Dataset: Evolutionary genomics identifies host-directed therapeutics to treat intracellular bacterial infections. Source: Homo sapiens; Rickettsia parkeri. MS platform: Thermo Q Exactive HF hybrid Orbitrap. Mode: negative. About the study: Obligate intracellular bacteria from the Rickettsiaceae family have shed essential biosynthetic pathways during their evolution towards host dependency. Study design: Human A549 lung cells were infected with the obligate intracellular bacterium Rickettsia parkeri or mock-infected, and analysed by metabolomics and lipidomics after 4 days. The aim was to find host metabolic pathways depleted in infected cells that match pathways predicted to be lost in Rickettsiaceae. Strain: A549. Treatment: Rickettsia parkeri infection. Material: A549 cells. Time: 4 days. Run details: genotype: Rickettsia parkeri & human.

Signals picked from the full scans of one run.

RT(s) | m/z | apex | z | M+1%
403 | 91.020 | 1.0e5 | - | -
404 | 409.986 | 1.1e5 | - | -
404 | 115.921 | 1.3e6 | - | -
404 | 100.934 | 8.9e5 | - | -
404 | 248.979 | 1.8e5 | - | -
404 | 462.989 | 1.1e5 | - | -
404 | 246.982 | 1.0e5 | - | -
405 | 151.874 | 1.8e5 | - | -
405 | 157.863 | 3.6e5 | - | -
405 | 663.293 | 2.2e5 | 1 | 31
405 | 156.866 | 2.2e5 | - | -
405 | 102.957 | 1.8e5 | - | -
406 | 154.869 | 3.8e5 | - | -
406 | 134.922 | 1.4e5 | - | -
406 | 250.976 | 1.2e5 | - | -
406 | 355.984 | 1.1e5 | - | -
406 | 101.934 | 1.5e5 | - | -
406 | 330.481 | 1.3e5 | - | -
406 | 329.483 | 1.3e5 | - | -
406 | 247.112 | 1.2e5 | - | -
407 | 168.836 | 1.3e6 | - | -
407 | 174.829 | 4.6e5 | - | -
407 | 176.826 | 1.4e5 | - | -
407 | 194.906 | 1.4e5 | - | -
407 | 138.890 | 9.1e4 | - | -
408 | 72.943 | 8.2e5 | - | -
408 | 193.979 | 4.3e5 | - | -
408 | 137.892 | 3.6e5 | - | -
408 | 197.973 | 2.6e5 | - | -
408 | 116.921 | 2.2e5 | - | -
408 | 125.946 | 2.0e5 | - | -
408 | 123.949 | 1.9e5 | - | -
408 | 106.923 | 1.1e5 | - | -
408 | 464.986 | 9.3e4 | - | -
408 | 135.895 | 1.1e6 | - | -
408 | 142.973 | 7.4e5 | - | -
408 | 195.976 | 6.1e5 | - | -
408 | 87.973 | 6.0e5 | - | -
408 | 132.900 | 4.5e5 | - | -
408 | 301.983 | 2.5e5 | - | -
408 | 303.980 | 1.7e5 | - | -
408 | 299.985 | 1.1e5 | - | -
409 | 144.970 | 2.4e5 | - | -
409 | 74.940 | 1.4e5 | - | -
409 | 130.929 | 1.0e5 | - | -
410 | 117.019 | 4.3e5 | - | -
410 | 133.924 | 1.8e5 | - | -
410 | 145.924 | 1.2e5 | - | -
410 | 91.967 | 9.7e4 | - | -
411 | 144.879 | 7.1e5 | - | -
411 | 146.876 | 7.0e5 | - | -
411 | 216.905 | 4.2e5 | - | -
411 | 89.970 | 3.9e5 | - | -
411 | 148.873 | 3.0e5 | - | -
411 | 214.908 | 2.9e5 | - | -
411 | 322.912 | 2.0e5 | - | -
411 | 269.909 | 1.6e5 | - | -
411 | 241.829 | 1.2e5 | - | -
411 | 483.919 | 1.2e5 | - | -
411 | 375.915 | 9.6e4 | - | -
411 | 118.954 | 9.4e4 | - | -
412 | 114.894 | 8.5e5 | - | -
412 | 235.838 | 4.2e5 | - | -
412 | 161.905 | 2.3e5 | - | -
412 | 218.902 | 2.2e5 | - | -
412 | 163.902 | 2.1e5 | - | -
412 | 410.624 | 1.9e5 | - | -
412 | 290.838 | 1.7e5 | - | -
412 | 345.838 | 1.4e5 | - | -
412 | 292.835 | 1.3e5 | - | -
412 | 484.557 | 1.2e5 | - | -
412 | 396.844 | 1.1e5 | - | -
412 | 398.842 | 1.1e5 | - | -
412 | 417.774 | 1.1e5 | - | -
412 | 430.915 | 9.6e4 | - | -
412 | 504.848 | 9.4e4 | - | -
412 | 332.697 | 1.3e6 | - | -
412 | 262.759 | 4.9e5 | - | -
412 | 482.559 | 1.6e5 | - | -
412 | 324.909 | 1.6e5 | - | -
412 | 122.926 | 1.4e5 | - | -
412 | 288.841 | 1.0e5 | - | -
412 | 366.768 | 1.0e5 | - | -
412 | 421.768 | 9.2e4 | - | -
412 | 108.882 | 1.3e6 | - | -
412 | 334.694 | 1.1e6 | - | -
412 | 108.906 | 6.7e5 | - | -
412 | 330.700 | 6.5e5 | - | -
412 | 108.897 | 6.0e5 | - | -
412 | 336.691 | 5.7e5 | - | -
412 | 108.905 | 5.5e5 | - | -
412 | 408.627 | 3.7e5 | - | -
412 | 406.629 | 3.1e5 | - | -
412 | 480.562 | 1.8e5 | - | -
412 | 404.632 | 1.6e5 | - | -
412 | 343.841 | 1.4e5 | - | -
412 | 311.767 | 1.2e5 | - | -
412 | 264.756 | 9.8e4 | - | -
413 | 188.826 | 4.3e5 | - | -
413 | 239.832 | 3.4e5 | - | -
